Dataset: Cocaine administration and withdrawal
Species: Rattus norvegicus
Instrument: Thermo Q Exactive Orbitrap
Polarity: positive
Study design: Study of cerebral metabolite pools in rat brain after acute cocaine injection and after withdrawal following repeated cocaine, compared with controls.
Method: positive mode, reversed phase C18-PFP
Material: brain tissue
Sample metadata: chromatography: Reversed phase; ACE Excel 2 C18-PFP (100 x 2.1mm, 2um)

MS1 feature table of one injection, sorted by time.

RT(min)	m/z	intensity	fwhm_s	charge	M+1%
2.90	201.1	7.7e4	3	-	-
2.90	628.2	6.1e4	2	1	45
2.90	474.1	5.7e4	3	-	-
2.90	467.4	3.9e4	2	-	-
2.90	645.5	3.6e4	6	-	-
2.90	642.2	3.5e4	2	-	-
2.90	983.7	3.4e4	2	-	-
2.90	241.2	3.1e4	3	-	-
2.90	700.4	2.8e4	3	-	-
2.90	669.2	2.7e4	5	-	-
2.90	942.0	2.5e4	2	-	-
2.90	174.1	2.4e4	11	-	-
2.90	780.7	2.4e4	4	1	67
2.90	820.6	2.4e4	6	-	-
2.90	822.5	2.2e4	4	-	-
2.90	624.6	8.4e4	2	-	-
2.90	666.5	6.1e4	3	-	-
2.90	837.8	3.7e4	3	-	-
2.90	700.0	3.2e4	3	1	58
2.90	534.9	2.8e4	4	-	-
2.91	654.8	1.0e5	2	-	-
2.91	468.5	4.3e4	2	1	34
2.91	615.7	3.0e4	2	-	-
2.91	529.0	2.9e4	2	-	-
2.91	327.2	2.6e4	2	-	-
2.91	704.9	2.6e4	2	-	-
2.91	614.6	2.5e4	5	-	-
2.91	778.9	2.3e4	5	-	-
2.91	695.3	2.2e4	4	-	-
2.92	194.9	4.7e4	4	-	-
2.92	777.9	2.9e4	3	-	-
2.92	557.5	2.5e4	4	-	-
2.92	372.1	2.2e4	6	-	-
2.92	750.3	2.2e4	4	-	-
2.92	642.0	9.5e4	2	-	-
2.92	617.3	4.0e4	3	-	-
2.92	768.5	2.7e4	3	-	-
2.93	855.4	7.6e4	2	1	62
2.93	566.9	4.4e4	3	-	-
2.93	755.7	4.4e4	3	-	-
2.93	564.0	3.3e4	4	-	-
2.93	784.0	2.7e4	3	-	-
2.93	965.2	2.6e4	3	-	-
2.93	724.5	2.6e4	3	-	-
2.93	748.4	2.4e4	7	-	-
2.93	529.7	2.3e4	2	-	-
2.94	513.7	8.3e4	2	-	-
2.94	300.1	7.4e4	2	-	-
2.94	275.3	5.4e4	2	-	-
2.94	277.2	4.4e4	2	-	-
2.94	411.8	3.8e4	2	-	-
2.94	600.0	3.7e4	3	-	-
2.94	413.8	3.5e4	2	-	-
2.94	83.0	3.5e4	3	-	-
2.94	389.2	2.3e4	4	-	-
2.94	585.0	4.0e4	2	-	-
2.94	837.2	3.8e4	2	-	-
2.94	727.0	3.6e4	2	-	-
2.94	659.8	3.1e4	6	-	-
2.94	304.0	3.0e4	4	-	-
2.94	879.4	2.9e4	3	-	-
2.94	806.6	2.7e4	3	-	-
2.94	387.4	2.4e4	3	-	-
2.94	385.8	2.3e4	2	-	-
2.94	412.9	2.3e4	2	-	-
2.95	438.8	1.1e5	2	-	-
2.95	236.0	7.4e4	2	-	-
2.95	783.5	3.4e4	4	1	70
2.95	706.2	3.4e4	3	1	34
2.95	687.2	3.1e4	3	-	-
2.95	863.8	2.6e4	4	-	-
2.95	461.6	2.5e4	5	-	-
2.95	329.8	2.5e4	5	-	-
2.95	897.5	2.3e4	2	-	-
2.95	266.1	2.2e4	3	-	-
2.96	212.9	7.0e4	3	-	-
2.96	739.9	3.8e4	3	-	-
2.96	519.8	3.3e4	4	1	47
2.96	601.0	3.1e4	2	-	-
2.96	592.5	3.0e4	2	-	-
2.96	444.4	3.0e4	2	-	-
2.96	585.5	2.7e4	3	-	-
2.96	313.9	2.2e4	4	-	-
2.96	142.2	9.7e4	2	-	-
2.96	598.8	7.8e4	3	-	-
2.96	415.2	5.1e4	3	1	26
2.96	614.9	4.8e4	4	-	-
2.96	588.1	4.2e4	4	-	-
2.96	437.4	4.2e4	2	-	-
2.96	774.5	4.0e4	3	1	60
2.96	747.4	3.4e4	2	-	-
2.96	734.6	2.9e4	2	-	-
2.96	543.0	2.5e4	4	-	-
2.96	534.5	2.3e4	3	-	-
2.97	810.6	5.2e4	3	-	-
2.97	612.5	4.2e4	3	1	61
2.97	663.5	4.1e4	5	-	-
2.97	695.8	3.0e4	5	-	-
2.97	850.6	2.9e4	5	1	61
2.97	754.8	2.8e4	3	-	-
2.97	746.6	2.8e4	4	-	-
2.97	871.2	2.6e4	6	-	-
2.97	716.1	2.3e4	4	-	-
2.97	653.8	2.2e4	4	-	-
2.97	814.3	2.1e4	2	-	-
2.97	651.4	2.1e4	3	-	-
2.98	666.5	7.7e4	4	1	37
2.98	233.2	5.8e4	2	-	-
2.98	104.3	5.6e4	23	-	-
2.98	250.0	3.7e4	2	-	-
2.98	479.3	3.2e4	4	-	-
2.98	633.5	2.7e4	4	1	65
2.98	911.6	2.6e4	3	-	-
2.98	610.0	2.5e4	3	-	-
2.98	850.9	2.5e4	3	1	71
2.98	195.1	8.1e4	34	-	-
2.98	638.4	6.9e4	3	1	44
2.98	729.7	6.8e4	3	1	27
2.98	697.2	3.9e4	3	-	-
2.98	511.0	3.2e4	1	-	-
2.98	613.4	3.0e4	6	-	-
2.98	632.4	2.9e4	2	-	-
2.98	816.6	2.9e4	6	-	-
2.98	208.1	2.2e4	11	-	-
2.99	708.7	8.6e4	3	-	-
2.99	683.1	3.6e4	3	-	-
2.99	722.7	2.2e4	2	-	-
3.00	531.8	6.4e4	3	-	-
3.00	682.7	3.0e4	3	-	-
3.00	640.5	2.7e4	3	-	-
3.00	923.2	2.4e4	4	-	-
3.00	800.9	2.4e4	3	-	-
3.01	352.2	9.8e4	2	1	31
3.01	262.1	4.9e4	2	-	-
3.01	622.7	2.7e4	2	-	-
3.01	800.3	2.3e4	4	1	77
3.01	476.8	5.3e4	3	-	-
3.01	786.3	5.1e4	4	1	53
3.01	243.2	4.9e4	2	-	-
3.01	709.6	3.2e4	3	-	-
3.01	660.8	3.1e4	4	-	-
3.01	720.3	2.6e4	6	-	-
3.01	634.1	2.3e4	3	-	-
3.01	630.9	2.2e4	7	-	-
3.02	279.2	1.1e5	2	-	-
3.02	590.2	9.7e4	3	-	-
3.02	216.2	9.4e4	2	-	-
3.02	684.5	9.2e4	2	-	-
3.02	786.6	8.9e4	3	-	-
3.02	794.8	7.4e4	5	1	23
3.02	477.3	6.7e4	2	-	-
3.02	280.2	6.1e4	2	-	-
3.02	618.5	5.0e4	2	-	-
3.02	162.1	3.8e4	32	-	-
3.02	607.3	2.9e4	4	-	-
3.02	99.1	2.9e4	45	-	-
3.02	686.4	2.9e4	2	-	-
3.02	248.2	2.8e4	3	-	-
3.02	838.8	2.8e4	4	-	-
3.02	606.6	2.3e4	3	-	-
3.02	815.6	2.2e4	6	-	-
3.03	210.0	5.7e4	24	-	-
3.03	617.8	5.4e4	2	-	-
3.03	792.9	3.9e4	3	-	-
3.03	558.0	3.5e4	3	-	-
3.03	333.2	3.5e4	3	-	-
3.03	743.5	3.0e4	2	-	-
3.03	317.2	2.7e4	3	-	-
3.03	318.2	2.6e4	3	-	-
3.03	334.2	2.4e4	2	-	-
3.04	595.2	9.2e4	4	-	-
3.04	754.3	3.4e4	3	-	-
3.04	346.2	1.0e5	2	-	-
3.04	347.2	6.0e4	2	-	-
3.04	348.2	4.4e4	2	-	-
3.04	225.2	4.2e4	3	-	-
3.04	462.3	4.2e4	2	1	31
3.04	349.2	2.9e4	2	-	-
3.04	328.1	2.7e4	3	-	-
3.04	603.5	2.3e4	3	-	-
3.04	311.0	2.2e4	2	-	-
3.05	211.2	6.3e4	5	-	-
3.05	273.2	4.9e4	2	-	-
3.05	229.1	3.4e4	2	-	-
3.05	959.0	3.2e4	4	-	-
3.05	845.6	3.0e4	7	-	-
3.05	714.9	2.9e4	3	-	-
3.06	274.2	6.0e4	2	-	-
3.06	713.5	5.6e4	4	-	-
3.06	358.2	5.4e4	1	-	-
3.06	639.6	3.7e4	4	-	-
3.06	714.4	5.8e4	3	-	-
3.06	767.3	5.2e4	4	-	-
3.06	278.2	3.5e4	2	-	-
3.06	931.6	2.7e4	5	-	-
3.06	322.1	2.5e4	3	-	-
3.07	811.2	7.4e4	3	-	-
3.07	550.3	3.3e4	3	1	49
3.07	780.7	3.1e4	5	-	-
3.07	846.1	3.1e4	3	-	-
